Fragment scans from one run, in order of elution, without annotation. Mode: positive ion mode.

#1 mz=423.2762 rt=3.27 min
mz,RelativeIntensity
89.0600,46
89.0792,21
103.0351,21
124.0809,24
131.0672,43
133.0860,100
133.1048,20
177.1133,60
188.1104,19
221.1360,31
222.1439,18
262.1250,29
276.1480,17
298.1711,14
309.1866,15
328.1533,15
359.1255,14
395.2375,16
397.2386,19
406.2560,32
406.7536,14
407.2594,29
414.7587,79
415.2641,20
417.2397,100
417.7380,29
421.0078,17
423.2744,16

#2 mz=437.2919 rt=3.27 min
mz,RelativeIntensity
89.0587,70
115.0684,53
117.0897,78
133.0845,60
177.1094,100
205.1082,71
221.1442,96
228.1186,78
229.1244,46
239.1918,16
306.1802,61
315.2057,66
348.1439,35
386.1001,42
393.1656,40
395.2275,37
401.1014,16
415.7594,57
420.0837,43
428.7787,65
435.2148,64
435.3000,55
435.7174,53

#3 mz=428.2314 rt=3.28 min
mz,RelativeIntensity
89.0580,100
133.0848,93
147.0689,28
166.0848,27
176.0997,21
177.1094,26
230.1570,27
235.1269,19
239.1543,14
253.0851,31
265.1634,29
287.1412,16
309.1795,19
311.9962,24
325.0111,23
362.2078,27
383.2788,14
384.2610,19
392.1759,15
417.2471,39
417.7445,18
421.7523,51
428.2348,74

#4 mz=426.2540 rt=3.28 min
mz,RelativeIntensity
89.0580,37
103.0393,46
103.0704,18
131.0716,15
133.0834,100
134.0875,25
159.0262,19
166.0867,70
177.1116,43
188.1012,25
205.1421,28
226.1125,12
236.0862,27
261.1285,15
307.2169,16
331.1743,19
342.2100,21
354.1974,15
358.1587,10
368.8393,10
383.2793,24
385.1209,13
392.2910,13
406.7484,18
414.7673,28
415.2681,21
417.2321,11
417.7451,46

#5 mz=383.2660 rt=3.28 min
mz,RelativeIntensity
88.0728,70
99.0433,98
116.0669,13
161.0817,68
189.1332,77
198.8662,98
239.1631,82
264.1063,89
273.1794,97
291.2122,66
321.2329,100
362.9451,67
364.2739,57
368.2101,57
381.3829,23
383.2607,69

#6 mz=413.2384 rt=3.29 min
mz,RelativeIntensity
87.0342,29
89.0584,80
103.0638,26
116.0678,20
117.0551,50
131.0703,28
133.0863,100
147.0714,22
155.0951,28
171.0818,33
175.0890,23
191.0848,31
199.1262,24
201.1215,33
219.1214,22
221.1358,40
226.1044,24
228.0967,23
235.1327,36
244.0792,28
285.0606,21
323.0930,23
351.0386,29
371.2241,33
395.1641,21
396.2674,26
397.2313,21
404.7743,23

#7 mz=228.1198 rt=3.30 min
mz,RelativeIntensity
183.1455,100
200.9704,47
201.0771,99

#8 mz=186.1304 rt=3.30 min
mz,RelativeIntensity
102.0596,33
107.0534,32
121.1009,36
127.0929,22
163.1015,41
163.9383,31
164.1145,24
170.1198,23
186.1273,100

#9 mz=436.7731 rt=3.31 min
mz,RelativeIntensity
87.0471,9
89.0588,48
90.0619,6
103.0390,6
133.0854,100
134.0908,6
155.0965,6
174.1080,6
175.0946,10
177.1123,67
188.1024,10
197.1388,5
199.1304,5
210.1170,10
221.1410,24
222.1382,6
232.1283,8
239.1473,9
243.1523,5
263.1335,5
298.6720,5
309.1930,10
373.8714,6
384.7303,6
428.2576,41
428.7589,20
435.2241,14
436.7723,7

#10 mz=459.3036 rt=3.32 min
mz,RelativeIntensity
133.0830,100
149.0232,41
174.0635,34
178.1131,25
194.0713,24
199.0933,28
218.0769,44
221.1416,27
264.1854,53
315.8427,15
331.1000,16
333.0625,25
363.0906,21
372.2241,29
395.2603,20
397.2500,24
399.2697,18
402.2378,13
441.2757,22
456.3235,13
457.2234,76
457.2564,37
457.7391,79

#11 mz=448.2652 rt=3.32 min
mz,RelativeIntensity
89.0605,24
90.0664,7
111.0398,10
117.0910,10
133.0836,44
135.0905,7
177.1096,30
193.0497,100
194.0586,10
195.0575,7
218.1496,8
221.1308,10
222.1439,7
237.0752,55
254.1467,20
265.1635,10
276.1521,14
347.1613,7
355.2299,7
395.9834,7
418.7424,8
425.2231,7
427.3545,9
428.7621,9
429.2717,10
431.1902,67
437.2728,17
439.2517,13

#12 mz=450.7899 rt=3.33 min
mz,RelativeIntensity
89.0583,14
103.0335,6
117.0942,8
124.0942,7
131.0717,10
133.0851,36
177.1113,14
178.1181,9
193.0478,85
194.0491,28
197.1560,10
209.1050,9
238.0799,9
309.1903,6
317.0354,6
375.2402,7
397.2556,9
407.1448,9
413.1864,9
421.6583,6
424.8850,7
431.1942,25
432.2004,10
433.1921,9
439.2512,8
439.7596,7
443.7705,14
449.2759,100

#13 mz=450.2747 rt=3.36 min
mz,RelativeIntensity
89.0616,41
89.0755,14
101.0582,28
124.0814,16
133.0853,100
149.0210,12
151.0597,17
155.0966,29
175.1097,18
177.1140,33
193.0500,57
219.1236,13
221.1361,93
228.1294,22
229.1284,14
237.0813,17
238.0897,13
240.1488,12
243.1470,20
265.1592,12
287.1427,14
312.2142,12
351.2117,19
368.2147,14
413.1736,18
428.2712,15
448.2575,13
450.2746,32

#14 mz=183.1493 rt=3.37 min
mz,RelativeIntensity
97.9626,23
115.0555,22
141.9608,93
142.9492,22
143.0879,100
156.1426,98
159.9656,74
160.9879,24
161.0981,86
179.0004,6
180.1047,10
183.1454,77

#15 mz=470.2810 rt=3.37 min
mz,RelativeIntensity
89.0612,55
101.0585,32
131.0689,24
133.0871,100
134.0899,26
155.0981,27
177.1110,59
186.0738,32
188.1008,70
193.0661,23
203.1060,24
210.1174,45
230.1495,24
240.0290,22
261.1289,52
296.0729,26
302.9832,28
315.2040,26
319.2246,27
320.1820,35
379.1614,25
415.2628,29
417.7434,32
428.7724,25
431.2978,27
450.2964,24
461.2716,77
461.7770,25

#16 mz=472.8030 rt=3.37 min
mz,RelativeIntensity
89.0568,25
89.0871,23
103.0394,41
103.0771,18
131.0622,29
133.0820,100
177.1091,31
194.0488,22
199.1223,26
227.1950,20
228.1182,35
231.1248,23
232.1296,51
235.1093,18
243.1547,27
254.1415,50
265.1726,23
284.1794,25
311.2083,19
333.1863,33
342.1985,24
409.1416,24
427.2825,25
429.2965,33
454.2258,20
461.7751,21
470.2750,26
471.1925,29

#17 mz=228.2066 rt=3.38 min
mz,RelativeIntensity
119.0854,52
126.9377,90
183.0400,45
183.1530,50
209.1318,100

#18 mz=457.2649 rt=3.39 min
mz,RelativeIntensity
89.0595,20
103.0396,100
124.0803,17
131.0700,30
133.0863,95
139.0894,32
147.0525,23
175.0814,16
177.1127,32
217.9017,17
222.1370,24
225.0020,19
228.9284,23
229.1455,23
235.1164,19
236.0770,22
254.1551,30
263.1446,17
281.0757,19
283.1754,17
353.0927,20
359.2385,17
419.1497,17
423.9853,22
427.7414,28
436.9865,16
441.2691,72
450.2739,18

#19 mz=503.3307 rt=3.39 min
mz,RelativeIntensity
89.0591,65
117.0551,34
118.9175,33
131.0684,38
133.0767,54
133.0962,67
177.1152,89
201.1105,27
205.1177,35
271.1712,40
284.1555,34
309.1893,49
310.7052,41
322.8698,29
385.2466,47
427.2555,40
458.2235,29
464.0861,50
469.2982,34
471.0718,28
480.1681,37
481.8208,33
483.2760,44
487.0035,33
494.8182,77
496.7874,27
501.3046,36
503.3310,100

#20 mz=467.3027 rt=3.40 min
mz,RelativeIntensity
89.0587,70
117.0383,19
117.0892,28
119.0681,37
132.0763,23
133.0840,100
139.0495,39
146.0937,32
165.1032,30
221.1376,22
233.8212,15
253.1178,20
263.1330,23
279.1676,26
305.1534,15
371.0921,14
371.2224,41
403.1467,26
428.0369,23
431.0905,19
448.2533,17
449.2620,23
454.2733,14
455.2616,17
459.7887,19
464.2403,18
464.2756,21
467.2990,32

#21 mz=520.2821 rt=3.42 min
mz,RelativeIntensity
133.0884,23
177.1163,18
189.0496,15
193.0804,13
226.1279,13
230.1743,14
233.0741,13
266.1751,18
299.8970,19
308.2277,13
317.0668,16
355.2849,13
357.0778,24
373.2018,19
398.2407,18
401.1738,15
437.1219,13
439.9076,15
460.9641,14
468.1992,13
475.2449,13
476.2112,14
485.3015,19
498.5023,28
499.8303,17
500.3146,14
503.2899,14
520.2747,100

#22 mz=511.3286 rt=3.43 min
mz,RelativeIntensity
89.0605,48
90.0637,8
133.0862,100
134.0875,9
177.1119,60
179.1191,7
188.1056,10
221.1381,20
222.1405,11
232.1244,10
243.1527,8
254.1417,12
265.1642,22
274.1781,9
276.1577,16
295.6924,8
298.1730,10
309.1892,7
327.2047,15
480.8059,8
494.2971,33
494.8039,28
502.8161,100
503.3155,47
503.8208,15
505.2911,58
505.7987,24
511.3263,58

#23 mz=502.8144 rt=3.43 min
mz,RelativeIntensity
89.0608,34
102.0613,4
107.0930,4
131.0711,5
133.0859,100
134.0929,5
177.1125,39
178.1092,5
199.1207,6
210.1206,4
221.1414,14
243.1507,7
254.1420,4
265.1613,8
287.1780,4
309.1947,5
353.2072,6
441.2729,5
473.3040,5
494.3020,16
495.3134,5
501.2537,9
502.8159,10

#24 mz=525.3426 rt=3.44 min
mz,RelativeIntensity
90.0628,35
133.0705,37
133.0863,30
133.1319,40
175.1055,42
177.1161,46
209.0815,36
211.1095,47
249.1450,28
269.1136,32
295.0334,46
307.1855,29
310.1892,26
340.9515,39
378.9100,34
400.9729,23
423.1772,26
439.2449,30
463.2517,32
469.2766,24
477.0130,23
485.3000,23
493.8826,29
505.1709,30
510.2834,24
516.8269,29
522.5347,34
525.3373,100

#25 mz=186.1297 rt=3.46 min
mz,RelativeIntensity
127.0911,17
163.1162,82
180.0216,22
182.1313,19
186.1297,100

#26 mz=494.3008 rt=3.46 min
mz,RelativeIntensity
89.0546,34
89.0908,4
124.0736,30
131.0765,100
133.0811,23
152.0436,49
166.0921,33
177.1134,51
178.1087,28
195.1339,29
199.1343,37
230.0818,22
236.1481,23
260.8946,30
327.1983,23
354.0281,28
371.2209,16
395.1672,23
428.6833,29
455.0944,30
476.1996,24
487.2408,29
492.3097,39
494.3065,35

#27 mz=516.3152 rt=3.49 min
mz,RelativeIntensity
89.0595,53
104.0791,10
124.0816,10
131.0668,27
133.0850,55
147.1026,32
155.0998,11
177.1134,100
179.0305,11
191.1262,9
193.0511,23
199.1250,20
221.1431,11
228.1152,10
230.1157,9
237.0721,10
265.1684,16
267.1690,8
329.2105,11
333.0685,9
371.2165,10
471.8769,10
483.2750,10
490.2499,9
505.2966,13
505.7894,12
508.8463,14
513.2985,9

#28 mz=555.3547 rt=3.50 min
mz,RelativeIntensity
88.0459,10
89.0591,35
102.0659,22
133.0855,100
146.0903,8
166.0836,9
177.1102,66
210.1103,18
221.1366,38
265.1603,12
283.1687,15
295.6923,17
309.1876,16
349.1872,11
397.2570,11
441.2704,11
485.2757,8
502.8075,10
538.3181,18
539.3309,10
546.8410,86
547.3415,53
547.8376,25
548.3417,10
549.3186,77
549.8170,8
550.3233,11
555.3538,49

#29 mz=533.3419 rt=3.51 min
mz,RelativeIntensity
133.0850,96
177.1057,38
193.0467,60
193.1051,31
195.0703,31
221.1304,57
230.1570,41
232.9813,36
235.1235,33
260.1635,34
265.1629,100
266.1691,31
281.1025,42
295.6876,40
324.1779,31
351.2045,39
381.2133,36
415.0106,32
441.2622,30
458.0407,32
467.9528,43
515.3351,57
519.2388,46
519.2678,31
523.8065,33
524.8436,48
525.1008,32
527.7997,30

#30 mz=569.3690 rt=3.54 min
mz,RelativeIntensity
88.0495,6
89.0602,43
133.0859,100
133.1088,7
135.0871,7
156.0997,6
161.1232,6
175.0980,8
177.1111,48
178.1222,10
200.1210,6
221.1386,28
230.1492,6
232.1287,10
238.1565,9
254.1484,12
265.1631,17
353.2157,8
397.2435,8
485.3158,6
499.3110,7
537.3514,6
547.3876,7
560.3321,6
560.8542,9
561.3561,8
567.3032,26
567.8099,16

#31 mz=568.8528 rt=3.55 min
mz,RelativeIntensity
89.0597,19
90.0586,4
131.0679,6
133.0860,100
155.1027,6
177.1105,21
203.1265,5
219.1270,5
221.1367,20
221.2688,5
232.1290,6
233.2281,5
243.1587,10
266.1727,7
269.0688,5
283.1758,7
285.1810,5
297.1971,4
298.1657,5
309.1891,5
331.1832,4
353.2144,6
364.1670,5
397.2513,5
513.4097,5
554.3564,5
567.3071,7
568.8604,13

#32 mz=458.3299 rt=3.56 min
mz,RelativeIntensity
103.0735,40
116.0762,24
129.0502,31
133.0822,15
147.1003,27
161.1141,32
169.1513,7
175.1329,25
176.0945,30
177.1092,8
189.1084,16
205.1467,24
208.0472,33
219.1571,24
271.1212,9
296.9303,12
321.2210,15
325.2210,19
365.2554,14
387.8816,10
397.2270,15
405.1848,23
413.2819,23
419.9674,12
441.3051,100
442.5020,11
458.3264,27

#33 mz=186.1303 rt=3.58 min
mz,RelativeIntensity
97.0628,20
117.9360,7
127.0975,37
145.1086,51
145.9450,18
158.1188,20
163.1166,90
164.1141,4
168.1090,22
181.1284,24
182.1241,25
186.1265,100

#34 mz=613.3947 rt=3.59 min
mz,RelativeIntensity
87.0446,32
89.0571,74
133.0844,75
175.0937,22
209.1214,29
217.1348,19
235.1631,30
265.1589,20
309.7045,33
313.1624,23
332.9756,23
343.1899,23
353.7326,21
354.0621,22
388.2652,22
394.8706,19
432.0020,19
453.2425,26
455.2401,31
485.2908,25
494.8653,19
506.1937,19
529.3431,26
550.9018,25
604.8713,60
608.3652,31
611.3588,23
613.3928,100

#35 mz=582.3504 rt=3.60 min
mz,RelativeIntensity
89.0592,26
102.0682,30
103.0365,27
103.0716,23
130.0826,26
133.0862,90
133.1077,21
177.1133,100
189.0491,26
193.0333,26
193.0513,20
199.1264,27
210.1077,21
221.1360,26
267.1266,22
324.0096,23
325.1718,26
353.2061,25
399.2415,23
443.1923,21
461.9139,18
503.2991,18
508.3122,23
519.3044,27
547.6013,27
568.2885,25
576.9431,21
582.3491,32

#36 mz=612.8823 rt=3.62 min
mz,RelativeIntensity
89.0593,36
89.0845,16
90.0632,16
118.0928,13
133.0855,100
177.1079,36
208.1423,13
210.1111,13
219.1229,14
221.1346,16
232.1279,15
238.1607,14
243.1484,29
251.0713,14
265.1508,29
268.1785,16
284.9490,14
295.7061,18
323.1898,13
451.2811,22
505.7882,19
543.6139,16
562.3206,16
567.2947,16
592.0605,15
604.8695,15
609.3566,18
611.3322,16

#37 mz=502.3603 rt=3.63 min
mz,RelativeIntensity
101.0568,17
143.1090,13
145.0838,14
191.1318,14
205.1499,13
219.1519,13
241.8424,16
249.1669,15
266.0173,18
286.1236,14
293.1918,14
296.1850,21
298.1429,13
307.2103,10
312.2011,28
313.0039,10
317.1672,15
319.1237,14
325.1494,10
375.1884,11
447.2500,13
465.2931,12
472.9695,13
485.3300,98
486.3403,36
490.3778,14
500.3131,17
502.3538,100

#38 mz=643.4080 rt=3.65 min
mz,RelativeIntensity
89.0594,33
131.0688,10
133.0865,39
174.1190,10
177.1140,39
199.1454,9
221.1349,17
309.1980,10
323.1844,10
339.7270,11
355.9114,9
361.7245,11
363.1213,10
404.2458,12
409.1687,9
430.2621,10
437.2410,11
472.7899,12
481.2570,10
584.2916,9
607.1703,9
615.3533,12
634.8953,67
635.3922,20
635.8986,11
637.3574,9
641.3015,12
643.4056,100

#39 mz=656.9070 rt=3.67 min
mz,RelativeIntensity
89.0584,46
90.0643,20
102.0678,18
117.0882,26
131.0719,22
133.0876,100
155.0957,18
177.1124,83
185.1049,17
194.1385,17
210.1106,17
215.1470,16
219.1162,18
221.1327,29
223.1582,15
226.1011,19
243.1424,17
252.1656,30
265.1728,37
276.1484,30
307.1832,17
309.1927,26
317.6988,19
318.7160,16
634.8886,16
637.8745,17
655.3436,26
656.8985,58

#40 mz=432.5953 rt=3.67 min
mz,RelativeIntensity
89.0585,100
103.0742,14
130.0822,18
133.0576,19
133.0890,89
134.0887,23
155.0988,23
168.1052,26
177.1135,92
221.1394,30
223.1561,15
228.1234,56
232.1339,28
233.0615,12
252.1573,16
265.1639,16
285.1806,12
293.1789,18
294.2155,14
302.2017,15
304.1510,12
307.2700,22
309.1845,24
310.1920,13
311.2441,17
353.1447,15
377.3204,14
397.2500,17

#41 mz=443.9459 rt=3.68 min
mz,RelativeIntensity
89.0592,100
131.0735,20
133.0847,60
134.0967,22
145.0832,21
154.8965,12
162.9887,18
177.1124,79
177.1375,28
189.1099,17
199.0931,15
223.7700,27
227.1994,12
251.1034,14
283.1695,15
327.2079,19
337.1992,13
342.0509,22
342.2378,19
385.2357,22
402.8747,16
407.0574,11
429.1931,17
441.1346,20
442.2392,38
442.2887,15

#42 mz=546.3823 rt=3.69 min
mz,RelativeIntensity
89.0586,37
131.0708,19
133.0829,20
147.1004,31
148.1112,23
155.1066,27
171.0619,18
173.1100,21
191.1265,18
206.1501,24
245.1761,23
249.1667,29
259.1015,17
293.0780,19
294.2086,21
308.1805,17
338.2147,19
357.0266,17
369.2354,17
459.1034,16
463.1021,22
464.8926,23
505.7959,21
511.1444,19
529.3057,21
529.3663,40
533.2939,18
546.3840,100

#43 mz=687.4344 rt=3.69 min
mz,RelativeIntensity
87.0467,8
89.0591,30
102.0696,8
124.0812,9
133.0860,58
144.0735,11
177.1161,22
178.1164,12
188.1024,11
219.1292,8
221.1414,15
289.0003,8
289.1597,10
295.6909,8
344.1919,9
360.1797,8
397.2414,9
435.2175,11
606.3843,8
639.3799,10
656.9288,10
678.9236,36
679.4330,20
679.9241,11
680.4445,17
680.9198,8
681.9085,14
687.4337,100

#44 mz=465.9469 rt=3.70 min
mz,RelativeIntensity
80.0528,18
89.0590,69
102.0696,17
109.0988,15
117.0859,16
133.0859,69
155.1006,18
161.1176,25
166.0872,48
175.0969,21
177.1101,100
221.1388,51
243.1558,14
265.1641,14
266.1698,16
283.1681,16
287.1920,19
298.1705,19
331.2058,18
353.2104,19
437.2482,15
455.7677,15
460.2610,27
461.2790,22
462.2679,16

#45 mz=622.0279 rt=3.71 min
mz,RelativeIntensity
143.1068,3
147.0625,6
198.0254,4
227.9342,4
233.1395,3
269.9370,3
290.9282,5
326.1318,5
331.9556,3
351.1302,4
356.9541,3
375.9543,3
393.9646,6
413.9685,3
455.9868,4
457.1530,4
475.9934,3
477.9795,6
478.0257,4
534.5593,3
539.9985,11
552.2934,3
579.3726,3
586.7325,3
587.9996,4
605.3771,3
620.0206,3
622.0272,100

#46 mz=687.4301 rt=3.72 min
mz,RelativeIntensity
89.0600,82
103.0407,33
133.0697,28
133.0993,25
134.0922,25
166.0900,29
217.0623,24
228.1195,24
298.9472,27
323.2086,22
356.1617,31
391.2086,28
402.2201,22
442.2737,24
452.2056,27
461.0633,23
477.3234,31
516.2828,24
538.6401,24
576.2597,22
585.2994,22
612.9916,26
652.2637,23
661.1885,41
669.8978,22
678.9105,25
684.9117,41
687.4361,100

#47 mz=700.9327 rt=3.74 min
mz,RelativeIntensity
89.0577,100
133.0877,59
177.1164,81
219.1214,34
221.1373,28
226.0818,23
284.0854,27
309.6953,28
369.0153,33
369.1624,25
385.1164,46
441.2317,35
492.1006,27
498.6740,27
513.0526,22
520.3293,40
535.8605,28
591.8192,31
618.7657,22
619.0270,25
636.6844,42
638.0035,33
639.8161,28
641.3412,27
690.3982,23
697.4439,29
698.4099,34
699.3583,34

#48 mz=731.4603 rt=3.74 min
mz,RelativeIntensity
102.0681,14
118.0941,13
124.0768,12
133.0848,81
177.1197,29
178.1112,14
246.1425,19
283.1711,14
309.1929,18
318.2287,13
341.8334,15
350.2109,14
353.2165,12
427.1828,14
441.2675,15
479.2576,13
485.3006,14
523.2519,14
580.2716,16
649.4193,17
686.3074,12
691.3635,12
696.8947,13
699.3947,13
702.4542,14
717.3594,12
722.9440,34
731.4596,100

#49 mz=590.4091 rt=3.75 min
mz,RelativeIntensity
115.0725,25
133.0884,16
143.1059,22
147.0991,18
178.0923,22
191.1251,18
201.0198,15
205.1418,23
214.1107,20
228.1219,17
229.1232,19
233.1406,20
249.1717,17
307.1971,15
320.1467,21
365.2556,15
371.9556,15
382.1841,14
401.2803,15
459.1973,16
546.8647,27
555.0096,15
555.6263,18
573.3860,26
574.2948,20
574.8015,19
588.4070,23
590.4126,100

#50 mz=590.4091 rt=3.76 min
mz,RelativeIntensity
133.0837,23
161.1143,14
163.0730,21
191.1295,26
219.1562,14
221.1474,19
236.0622,13
247.1378,20
247.2088,14
263.1486,17
265.1502,15
277.0947,18
293.9219,23
349.1888,14
365.0129,17
365.1952,19
376.2295,17
377.1957,15
388.2014,18
401.2418,15
404.1843,15
407.6931,18
507.0117,18
533.2880,14
556.2356,15
573.3744,32
588.3840,26
590.4161,100

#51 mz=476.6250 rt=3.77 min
mz,RelativeIntensity
89.0614,36
129.0502,11
133.0847,100
133.1145,16
155.1016,24
159.1020,16
175.1125,20
177.1099,26
178.1205,18
191.0907,16
198.0877,25
209.1055,22
221.1372,25
233.1036,23
278.1324,11
279.1212,11
309.1904,15
323.2152,14
343.3158,12
351.1398,21
353.0107,18
390.1801,16
439.1643,12
440.1730,13
451.0603,12
459.2449,21
460.2802,16
474.0117,11

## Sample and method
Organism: Homo sapiens
Instrument: maXis
Preparation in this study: Skin swab extracts analysed by LC-MS/MS on a maXis qTOF instrument.
Study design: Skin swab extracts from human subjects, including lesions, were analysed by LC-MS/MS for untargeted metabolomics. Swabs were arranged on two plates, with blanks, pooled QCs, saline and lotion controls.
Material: skin swab extract
Dataset: skin swabs
